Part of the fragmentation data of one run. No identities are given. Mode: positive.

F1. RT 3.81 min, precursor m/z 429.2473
429.2450 / 100; 399.2192 / 8; 360.1763 / 7; 323.1456 / 8; 317.1729 / 12
316.1645 / 11; 312.1615 / 13; 301.1181 / 8; 299.1685 / 8; 298.1787 / 45
284.1752 / 10; 284.1306 / 6; 247.1199 / 7; 242.1510 / 7; 229.1598 / 9
228.1655 / 6; 227.1556 / 25; 216.1424 / 9; 215.1360 / 15; 213.1431 / 10
199.1054 / 6; 187.1144 / 6; 185.1565 / 6; 182.0931 / 6; 181.0923 / 7
171.0916 / 12; 157.0790 / 7; 116.0749 / 11

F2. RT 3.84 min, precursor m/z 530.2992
530.2924 / 45; 479.3243 / 5; 451.2373 / 5; 399.1933 / 7; 357.1122 / 6
344.1592 / 6; 325.1893 / 7; 316.1925 / 6; 302.1474 / 13; 284.1332 / 5
283.1087 / 10; 255.1121 / 8; 253.1886 / 5; 245.1189 / 11; 244.1272 / 23
229.1542 / 100; 229.1046 / 8; 219.1342 / 6; 215.1384 / 5; 213.1209 / 10
196.1203 / 5; 183.1697 / 5; 183.1451 / 11; 167.8759 / 5; 155.0796 / 9
132.1000 / 10; 116.0727 / 8; 86.0933 / 6

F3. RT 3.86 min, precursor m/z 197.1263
197.1232 / 100; 179.1139 / 15; 169.1287 / 42; 168.9635 / 15; 154.1191 / 20
151.1489 / 17; 98.0593 / 38

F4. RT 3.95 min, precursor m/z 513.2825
511.2809 / 23; 416.1574 / 27; 400.2385 / 20; 376.1846 / 29; 358.2130 / 41
342.1659 / 37; 302.1795 / 20; 301.1228 / 19; 281.1067 / 23; 255.1149 / 23
251.1213 / 47; 245.1124 / 100; 244.1009 / 19; 242.1013 / 20; 233.1589 / 34
229.1539 / 60; 228.1191 / 27; 203.1027 / 24; 200.1525 / 24; 199.1365 / 33
198.1161 / 19; 172.1486 / 23; 171.1478 / 38; 167.1178 / 46; 134.0731 / 24
121.0828 / 23; 116.0704 / 52; 86.0996 / 26

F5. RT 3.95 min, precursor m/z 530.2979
530.2928 / 61; 512.2253 / 12; 512.1713 / 11; 399.1917 / 13; 399.1576 / 12
376.2145 / 20; 337.2217 / 13; 326.2045 / 21; 303.1304 / 10; 302.1533 / 11
287.1458 / 13; 284.1372 / 11; 283.1010 / 26; 257.1241 / 17; 255.1158 / 20
238.0707 / 10; 230.1209 / 11; 229.1513 / 100; 215.1347 / 12; 200.1395 / 16
196.0772 / 10; 183.1456 / 10; 177.0204 / 11; 165.1070 / 13; 155.0769 / 12
138.0965 / 10; 128.0828 / 10; 116.0710 / 17

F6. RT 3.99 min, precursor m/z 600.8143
584.3320 / 15; 575.2882 / 27; 574.2861 / 31; 546.2838 / 22; 467.2326 / 14
412.2325 / 32; 412.1925 / 13; 411.2228 / 77; 390.2298 / 16; 387.2161 / 16
384.2303 / 19; 383.2344 / 100; 360.1947 / 15; 344.1865 / 22; 337.2233 / 13
312.1471 / 23; 286.1727 / 30; 277.1534 / 13; 263.1392 / 16; 247.1198 / 18
246.1285 / 17; 245.1237 / 27; 240.1698 / 14; 233.1241 / 21; 230.1223 / 27
229.1544 / 81; 214.1060 / 14; 116.0719 / 27

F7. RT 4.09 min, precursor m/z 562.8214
561.2741 / 24; 472.2909 / 30; 435.2277 / 17; 427.2690 / 20; 345.1700 / 24
344.1820 / 100; 341.2471 / 17; 339.1752 / 20; 330.2087 / 22; 326.1691 / 26
284.1002 / 19; 264.1380 / 24; 245.1262 / 20; 244.1376 / 23; 244.1126 / 17
240.1293 / 17; 230.1554 / 42; 229.1536 / 97; 227.1006 / 27; 217.1314 / 30
199.1409 / 22; 199.1139 / 21; 171.1435 / 35; 168.1085 / 22; 154.0744 / 18
151.0502 / 19; 118.0848 / 23; 116.0638 / 24

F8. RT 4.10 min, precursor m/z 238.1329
238.1299 / 100; 221.1415 / 4; 164.0836 / 3; 163.0752 / 65; 163.0345 / 5
121.0723 / 5; 117.0856 / 12; 117.0701 / 4; 105.0339 / 16; 105.0162 / 6

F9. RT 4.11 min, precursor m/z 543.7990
542.2453 / 6; 473.2901 / 8; 471.3070 / 9; 468.2558 / 8; 375.1748 / 7
365.1447 / 10; 358.1840 / 12; 326.2078 / 12; 324.2250 / 7; 286.1761 / 6
269.1241 / 8; 268.1952 / 7; 261.1160 / 8; 255.0972 / 6; 233.1363 / 14
230.1573 / 6; 229.1502 / 45; 227.1155 / 7; 218.0899 / 8; 217.1374 / 8
200.1485 / 11; 184.1503 / 7; 183.1438 / 11; 159.1136 / 9; 120.0514 / 7
116.0701 / 100; 116.0424 / 8; 115.0762 / 6

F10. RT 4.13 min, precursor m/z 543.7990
534.2306 / 11; 533.2579 / 10; 527.2841 / 16; 473.2809 / 17; 456.2271 / 11
427.2683 / 10; 392.1785 / 12; 377.2274 / 14; 373.1868 / 11; 369.2071 / 11
360.0875 / 11; 358.1762 / 11; 305.1237 / 10; 253.1330 / 16; 245.1277 / 15
244.1232 / 10; 239.1058 / 11; 233.1343 / 14; 229.1554 / 58; 213.0871 / 17
211.1834 / 11; 207.1092 / 12; 206.0155 / 14; 199.1867 / 12; 199.1066 / 11
183.1489 / 24; 120.0563 / 12; 116.0683 / 100

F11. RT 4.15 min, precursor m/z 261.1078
261.1102 / 100; 242.1757 / 10; 233.0973 / 10; 219.1160 / 10; 216.1348 / 17
107.0353 / 9

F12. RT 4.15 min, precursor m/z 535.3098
535.3175 / 49; 526.3505 / 14; 505.7617 / 15; 495.3152 / 17; 428.2212 / 15
418.2444 / 15; 406.1837 / 22; 321.1754 / 17; 294.1882 / 26; 293.1826 / 100
277.1077 / 18; 268.1807 / 14; 267.1165 / 14; 266.1783 / 15; 265.1964 / 26
253.1105 / 16; 244.1537 / 14; 244.1264 / 16; 235.1462 / 28; 229.1546 / 39
196.1680 / 14; 194.1160 / 16; 186.1241 / 17; 185.0839 / 15; 182.1181 / 21
180.1040 / 43; 132.0790 / 14; 116.0711 / 30

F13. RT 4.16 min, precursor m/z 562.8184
560.2441 / 18; 525.1683 / 14; 520.3050 / 16; 507.2877 / 15; 472.0746 / 15
455.2556 / 19; 360.1936 / 18; 359.2186 / 16; 346.1887 / 13; 345.1803 / 36
344.1786 / 100; 342.1830 / 20; 245.1416 / 27; 245.1078 / 17; 244.1267 / 18
236.0932 / 16; 229.1596 / 49; 229.1184 / 16; 227.0948 / 15; 225.1377 / 14
217.0956 / 20; 215.1585 / 14; 213.0848 / 19; 199.1426 / 64; 199.1058 / 19
171.1479 / 48; 118.0873 / 44; 104.0562 / 15

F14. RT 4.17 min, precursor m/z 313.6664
302.1214 / 19; 301.1266 / 69; 301.0765 / 15; 277.2156 / 10; 274.1389 / 39
273.1348 / 92; 273.0797 / 10; 255.1216 / 10; 240.0968 / 13; 211.1278 / 10
209.1554 / 11; 207.0316 / 11; 206.0529 / 15; 200.1595 / 11; 198.1464 / 14
190.1199 / 10; 189.0290 / 11; 188.0431 / 23; 183.1454 / 48; 178.0567 / 17
168.0931 / 12; 161.0757 / 13; 160.0537 / 28; 126.0427 / 20; 119.0835 / 10
116.0694 / 100; 99.0809 / 14; 86.0989 / 29

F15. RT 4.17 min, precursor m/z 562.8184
560.2909 / 18; 555.3098 / 14; 494.1733 / 15; 472.2514 / 23; 372.2107 / 14
346.1413 / 18; 344.1880 / 100; 343.1731 / 18; 335.1467 / 18; 307.1455 / 14
301.1808 / 14; 300.1685 / 15; 292.2088 / 15; 290.0983 / 15; 246.1462 / 14
244.1538 / 20; 229.1544 / 49; 229.1064 / 20; 227.1027 / 33; 217.1334 / 24
215.1369 / 23; 199.1436 / 74; 190.1166 / 14; 184.1091 / 19; 171.1468 / 31
137.0800 / 17; 118.0833 / 17; 86.0931 / 19

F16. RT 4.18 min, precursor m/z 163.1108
163.1089 / 100; 135.0785 / 32; 107.0486 / 13

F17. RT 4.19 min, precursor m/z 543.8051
507.5023 / 3; 505.2614 / 6; 473.2717 / 4; 472.7549 / 3; 386.1869 / 6
376.2163 / 3; 365.1609 / 3; 358.1931 / 4; 337.1717 / 4; 337.1455 / 3
326.2096 / 4; 283.1093 / 7; 262.1315 / 7; 261.1393 / 3; 255.1094 / 4
245.1252 / 6; 245.1007 / 11; 234.1440 / 5; 233.1408 / 24; 230.1524 / 7
229.1528 / 30; 221.1286 / 3; 211.1418 / 7; 187.1577 / 3; 183.1483 / 7
132.0989 / 3; 117.0684 / 6; 116.0705 / 100

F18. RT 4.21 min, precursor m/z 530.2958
528.3691 / 20; 528.2746 / 34; 377.2164 / 20; 369.2502 / 18; 358.1131 / 21
344.1556 / 19; 336.1656 / 17; 327.2148 / 19; 302.1435 / 35; 300.1471 / 21
299.1458 / 29; 274.0848 / 17; 255.1099 / 24; 253.1203 / 20; 244.1232 / 27
243.0904 / 17; 230.1624 / 23; 229.1561 / 100; 227.1353 / 21; 217.1260 / 16
201.1299 / 18; 183.1469 / 18; 155.0852 / 39; 134.0425 / 16; 120.0761 / 43
117.0655 / 17; 116.0742 / 24; 110.0591 / 19

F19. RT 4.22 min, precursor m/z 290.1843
290.1826 / 100; 288.1683 / 5; 271.1708 / 5; 271.0907 / 8; 270.1138 / 5
264.2059 / 7; 262.1956 / 18; 259.0885 / 11; 253.1452 / 10; 252.2326 / 5
249.1440 / 7; 249.1000 / 4; 248.1327 / 29; 247.1373 / 12; 244.0310 / 10
243.7490 / 7; 235.1903 / 6; 223.1585 / 7; 212.1130 / 5; 208.1390 / 8
207.1063 / 8; 205.0717 / 7; 204.0842 / 7; 192.1125 / 7; 116.0712 / 20
110.0750 / 8; 88.0417 / 9; 80.9457 / 9

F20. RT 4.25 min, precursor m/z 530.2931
530.2864 / 32; 430.2597 / 9; 419.6953 / 13; 397.2025 / 9; 392.2191 / 9
368.1657 / 11; 367.2436 / 11; 351.1754 / 9; 343.1128 / 10; 312.9486 / 9
274.1474 / 13; 272.1568 / 14; 272.1314 / 9; 252.1469 / 9; 239.0592 / 11
233.0882 / 10; 231.1517 / 9; 229.1552 / 100; 223.0947 / 11; 211.1425 / 9
209.1299 / 9; 185.0714 / 9; 164.1187 / 10; 152.0708 / 9; 148.0496 / 12
133.0397 / 9; 110.0716 / 10; 99.0923 / 12

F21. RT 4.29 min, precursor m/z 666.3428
666.3416 / 39; 663.3650 / 15; 617.2886 / 12; 535.2538 / 12; 516.2408 / 14
473.2758 / 18; 454.2547 / 12; 404.2188 / 18; 403.0578 / 11; 391.2019 / 16
383.2145 / 12; 349.1360 / 12; 327.2184 / 24; 307.1454 / 22; 303.1171 / 12
280.1706 / 32; 279.1705 / 100; 251.1749 / 12; 251.0954 / 12; 250.1223 / 12
245.1147 / 25; 244.1304 / 22; 242.1821 / 13; 230.1580 / 13; 230.1032 / 18
229.1507 / 55; 148.0608 / 11; 116.0600 / 12

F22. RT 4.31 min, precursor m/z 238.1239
238.1238 / 100; 226.0685 / 5; 224.1162 / 10; 204.0792 / 10; 163.0747 / 11
158.1454 / 10; 140.1401 / 17

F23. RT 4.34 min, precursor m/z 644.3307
644.3388 / 17; 628.2983 / 11; 607.3658 / 10; 604.1757 / 11; 553.3341 / 14
534.2488 / 11; 420.1877 / 12; 416.1646 / 14; 380.1331 / 12; 374.2172 / 12
364.1809 / 12; 296.1622 / 24; 283.1038 / 35; 278.0778 / 11; 277.1421 / 12
263.1006 / 11; 255.1012 / 10; 253.1514 / 13; 249.0948 / 12; 247.1082 / 11
245.1297 / 15; 230.1565 / 22; 230.0959 / 16; 229.1519 / 100; 213.1266 / 10
167.1131 / 10; 136.0721 / 13; 120.0802 / 10

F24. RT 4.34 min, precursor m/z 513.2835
489.2123 / 17; 458.1617 / 17; 425.2007 / 17; 395.3018 / 13; 314.1632 / 19
300.1689 / 16; 284.1410 / 16; 284.0806 / 14; 283.1073 / 19; 270.1813 / 16
259.0864 / 14; 257.0221 / 14; 255.0973 / 14; 246.1847 / 19; 245.1122 / 100
244.1268 / 38; 229.1367 / 15; 222.1215 / 14; 212.1446 / 13; 207.1339 / 14
199.1555 / 19; 199.1271 / 18; 171.1455 / 28; 148.0609 / 23; 133.1024 / 16
132.0919 / 14; 116.0691 / 16; 110.0708 / 19

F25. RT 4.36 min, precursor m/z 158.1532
158.1533 / 100; 102.0898 / 10

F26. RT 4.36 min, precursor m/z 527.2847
478.2986 / 37; 460.0978 / 31; 376.2086 / 38; 302.1289 / 30; 301.1332 / 37
299.1425 / 89; 297.1103 / 32; 280.0834 / 31; 273.1271 / 33; 272.1413 / 34
271.1258 / 33; 271.0985 / 30; 257.1530 / 38; 245.1690 / 30; 244.1306 / 34
241.0997 / 30; 230.1408 / 37; 229.1568 / 100; 200.0758 / 49; 200.0487 / 36
173.0972 / 30; 159.1070 / 42; 133.0880 / 29; 132.1079 / 57; 120.0830 / 32
117.0647 / 34; 116.0574 / 37; 93.0518 / 30

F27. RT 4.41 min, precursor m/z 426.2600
424.1358 / 11; 408.2389 / 10; 347.1495 / 9; 336.1690 / 12; 309.1744 / 56
309.1208 / 11; 294.0927 / 13; 293.1269 / 10; 288.0966 / 9; 280.1282 / 9
276.1148 / 18; 253.0775 / 12; 230.1135 / 13; 229.1446 / 11; 228.1644 / 13
227.1353 / 11; 217.1242 / 14; 216.1388 / 16; 215.1390 / 100; 215.0866 / 11
213.1240 / 16; 203.0981 / 10; 184.1320 / 16; 163.0844 / 12; 129.0713 / 13
116.0744 / 16; 110.0724 / 21; 102.0589 / 15

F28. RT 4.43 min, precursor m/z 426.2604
426.2603 / 15; 424.2639 / 14; 424.2320 / 36; 410.2870 / 14; 384.2068 / 15
376.1774 / 14; 357.1522 / 12; 309.2034 / 19; 309.1584 / 19; 297.0766 / 13
295.1270 / 13; 292.1593 / 17; 281.1419 / 24; 277.1185 / 17; 263.0836 / 16
257.1140 / 25; 255.0299 / 14; 244.0678 / 14; 231.2161 / 21; 230.1200 / 31
229.1521 / 13; 220.1574 / 27; 215.1425 / 100; 214.1414 / 14; 198.9077 / 20
185.1670 / 15; 148.0600 / 21; 116.0714 / 40

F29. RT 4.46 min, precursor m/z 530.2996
530.2989 / 89; 528.2863 / 23; 510.1581 / 18; 479.1606 / 18; 424.2407 / 22
391.1494 / 28; 387.1152 / 24; 381.1306 / 18; 376.2231 / 20; 373.0123 / 16
360.1815 / 19; 331.1110 / 18; 328.1263 / 19; 326.2058 / 17; 318.0877 / 19
302.1456 / 16; 284.1413 / 17; 269.0980 / 18; 268.1168 / 17; 255.1375 / 22
230.1562 / 49; 229.1548 / 100; 224.0329 / 25; 218.0796 / 20; 215.1457 / 21
209.0979 / 18; 158.1121 / 17; 121.0848 / 30

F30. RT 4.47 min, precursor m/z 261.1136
259.1113 / 82; 245.0323 / 79; 237.0973 / 93; 225.1772 / 56; 219.1097 / 84
219.0721 / 48; 192.8092 / 89; 188.0778 / 72; 187.0502 / 100; 183.1672 / 98
177.1205 / 62; 127.0729 / 34; 104.0505 / 93

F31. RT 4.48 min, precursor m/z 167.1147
167.1156 / 100; 164.0731 / 16; 161.9910 / 4; 143.9891 / 17; 139.1258 / 10
84.9550 / 20

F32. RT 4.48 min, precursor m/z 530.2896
530.2864 / 100; 512.2183 / 16; 490.9767 / 17; 451.1523 / 16; 407.1711 / 15
398.1726 / 23; 397.2374 / 15; 348.1762 / 18; 340.1555 / 18; 299.0626 / 16
298.0701 / 15; 287.1205 / 14; 277.1367 / 41; 273.1628 / 16; 265.1509 / 16
263.1433 / 22; 238.0808 / 16; 231.1720 / 16; 230.1555 / 29; 229.1528 / 87
225.0615 / 18; 220.1496 / 21; 185.1116 / 18; 167.1202 / 16; 167.0697 / 17
117.0757 / 16; 116.0468 / 25; 99.0225 / 17

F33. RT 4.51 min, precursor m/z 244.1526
244.1495 / 55; 226.1446 / 19; 225.1046 / 12; 216.1533 / 13; 211.1311 / 13
198.1496 / 100; 198.1105 / 7; 170.1393 / 16; 154.0772 / 23; 132.1012 / 14
130.0511 / 13; 123.1118 / 20

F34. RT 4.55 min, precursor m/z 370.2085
349.0458 / 4; 349.0182 / 5; 323.1978 / 6; 313.0274 / 4; 306.0966 / 4
302.1258 / 18; 301.1270 / 39; 296.1780 / 4; 294.7957 / 4; 274.1325 / 15
273.1332 / 75; 259.1962 / 5; 230.1571 / 6; 229.1537 / 100; 226.1107 / 5
213.1494 / 5; 211.1425 / 8; 207.0561 / 4; 206.0585 / 4; 195.1133 / 4
193.1363 / 5; 188.0320 / 14; 185.1218 / 7; 183.1479 / 14; 160.0253 / 5
132.1039 / 7; 87.0994 / 8; 86.0950 / 13

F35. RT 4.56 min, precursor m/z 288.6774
287.1236 / 16; 273.0396 / 20; 256.9272 / 18; 252.1419 / 26; 251.1456 / 43
251.1255 / 19; 247.1251 / 23; 223.1485 / 22; 179.1097 / 23; 178.1326 / 27
167.0743 / 21; 117.0887 / 7; 116.8384 / 8; 116.0704 / 100; 116.0494 / 24
110.0713 / 18

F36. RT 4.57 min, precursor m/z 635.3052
635.3126 / 32; 633.3711 / 13; 596.9699 / 10; 522.2200 / 8; 521.2423 / 21
521.2014 / 14; 520.2402 / 100; 464.1885 / 7; 410.1100 / 7; 376.1852 / 26
365.1940 / 10; 359.1806 / 7; 358.1884 / 23; 357.1754 / 87; 344.1764 / 9
343.0463 / 8; 309.1607 / 9; 291.1771 / 9; 279.1283 / 10; 263.1378 / 7
263.1140 / 9; 261.1183 / 18; 240.1489 / 9; 233.1332 / 8; 190.1508 / 7
183.1289 / 7; 157.1402 / 10; 116.0726 / 16

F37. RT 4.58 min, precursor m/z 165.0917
142.9628 / 100; 123.0410 / 23

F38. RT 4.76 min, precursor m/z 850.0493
850.0569 / 31; 810.0038 / 7; 809.0236 / 23; 808.9675 / 8; 807.9987 / 100
691.4412 / 8; 675.9487 / 21; 658.3181 / 8; 640.8434 / 11; 607.9582 / 8
573.2299 / 7; 563.9723 / 13; 541.9655 / 7; 524.9517 / 7; 523.9247 / 9
436.9798 / 8; 434.9221 / 8; 386.1747 / 8; 340.1168 / 9; 330.1423 / 7
326.2014 / 8; 319.9351 / 9; 299.9026 / 8; 277.0966 / 8; 246.1429 / 9
234.1104 / 7; 229.1560 / 11; 228.9205 / 7

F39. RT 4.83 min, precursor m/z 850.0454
850.0464 / 48; 809.0226 / 13; 808.0043 / 100; 807.6772 / 6; 675.9776 / 22
655.9973 / 7; 566.0513 / 6; 564.9789 / 5; 523.9655 / 7; 441.9951 / 5
431.9513 / 8; 376.1629 / 7; 368.9529 / 6; 359.9525 / 5; 356.0252 / 8
354.1591 / 6; 330.1098 / 8; 311.1098 / 9; 290.8382 / 9; 278.1159 / 5
276.9685 / 6; 256.9659 / 5; 256.9425 / 6; 245.9000 / 8; 245.1078 / 7
226.9972 / 11; 216.9474 / 6; 120.0820 / 6

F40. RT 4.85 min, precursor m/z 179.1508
179.1526 / 100; 172.9546 / 12; 163.1303 / 12; 119.0410 / 17; 105.0274 / 15

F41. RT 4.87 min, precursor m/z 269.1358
269.1320 / 100; 247.9234 / 14; 227.9380 / 3; 222.1789 / 7; 211.1429 / 10
191.0585 / 8; 182.0848 / 9; 169.1948 / 11; 135.1221 / 8

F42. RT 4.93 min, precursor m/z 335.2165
333.1779 / 82; 323.2058 / 39; 318.2034 / 33; 292.1135 / 39; 289.1303 / 61
264.1104 / 61; 233.1231 / 26; 229.0132 / 36; 219.1061 / 65; 188.1224 / 54
166.0616 / 53; 141.1025 / 49; 132.1062 / 100

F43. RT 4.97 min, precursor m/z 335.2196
335.2179 / 42; 333.2042 / 7; 331.1639 / 11; 317.2398 / 8; 317.1851 / 12
290.2021 / 9; 290.1516 / 29; 288.1304 / 11; 278.2086 / 21; 229.1300 / 10
213.0917 / 15; 200.0983 / 11; 196.1138 / 17; 183.0741 / 13; 182.0768 / 100
182.0468 / 19; 171.1093 / 17; 171.0930 / 10; 165.0537 / 20; 154.0706 / 16
120.0834 / 15; 105.0640 / 8

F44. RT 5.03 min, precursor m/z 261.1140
261.1167 / 100; 246.8745 / 16; 243.1812 / 11; 239.0171 / 12; 225.1810 / 21
195.0806 / 16; 179.1775 / 15; 169.0775 / 14; 155.0807 / 30; 107.0475 / 28

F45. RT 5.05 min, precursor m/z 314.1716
307.0567 / 49; 297.2405 / 75; 271.0653 / 50; 268.9879 / 88; 263.1419 / 51
245.9765 / 50; 220.8931 / 51; 189.0642 / 85; 180.0018 / 100; 179.0754 / 81

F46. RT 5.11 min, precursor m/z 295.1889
295.1859 / 100; 293.2161 / 19; 293.1559 / 8; 275.7812 / 5; 275.1692 / 10
275.1474 / 5; 247.1536 / 5; 239.1738 / 9; 239.1281 / 18; 237.1008 / 4
222.1301 / 9; 221.1111 / 18; 193.1168 / 10; 179.1011 / 8; 175.1051 / 29
165.0656 / 14; 163.0762 / 11; 138.1007 / 3; 135.1199 / 3; 135.0812 / 11
116.0583 / 6; 101.0185 / 9

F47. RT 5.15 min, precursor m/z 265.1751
265.1718 / 100; 249.1646 / 6; 242.0887 / 6; 233.1173 / 24; 218.9606 / 4
205.1241 / 21; 129.1035 / 8; 123.1107 / 8; 120.0874 / 5; 115.0747 / 6

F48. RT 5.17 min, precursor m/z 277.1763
277.1760 / 100; 275.2733 / 3; 270.2254 / 2; 267.0872 / 5; 259.1841 / 9
259.1030 / 3; 233.1417 / 8; 219.0519 / 11; 218.1297 / 8

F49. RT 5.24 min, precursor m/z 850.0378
850.0436 / 39; 809.0122 / 20; 808.0052 / 100; 807.8909 / 10; 699.0527 / 8
693.9887 / 8; 675.9932 / 14; 642.2650 / 10; 591.9980 / 8; 583.8959 / 11
522.9042 / 10; 490.2280 / 8; 480.0131 / 9; 452.9405 / 10; 451.9363 / 9
439.2832 / 9; 437.2008 / 8; 428.2088 / 9; 387.9809 / 8; 319.9416 / 10
303.1106 / 8; 279.1277 / 12; 249.8958 / 12; 245.1090 / 8; 244.9172 / 10
238.9548 / 15; 231.0627 / 11; 155.0006 / 16

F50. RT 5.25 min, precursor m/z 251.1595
211.0217 / 80; 206.0576 / 65; 173.0170 / 74; 98.0523 / 100

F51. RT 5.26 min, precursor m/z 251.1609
251.1598 / 100; 232.1432 / 6; 203.0635 / 16; 195.0973 / 11; 193.0813 / 8
193.0404 / 16; 177.0218 / 10; 174.9771 / 5; 101.0554 / 15

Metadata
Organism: Staphylococcus capitis
Mass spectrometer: maXis
Preparation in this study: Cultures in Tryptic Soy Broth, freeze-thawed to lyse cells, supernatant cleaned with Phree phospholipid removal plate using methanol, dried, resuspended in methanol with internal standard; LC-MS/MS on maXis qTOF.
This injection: material: bacterial culture supernatant extract; extract: methanol; medium: Tryptic Soy Broth; setting: healthy human skin isolate
Study: Staphylococcus healthy skin isolates
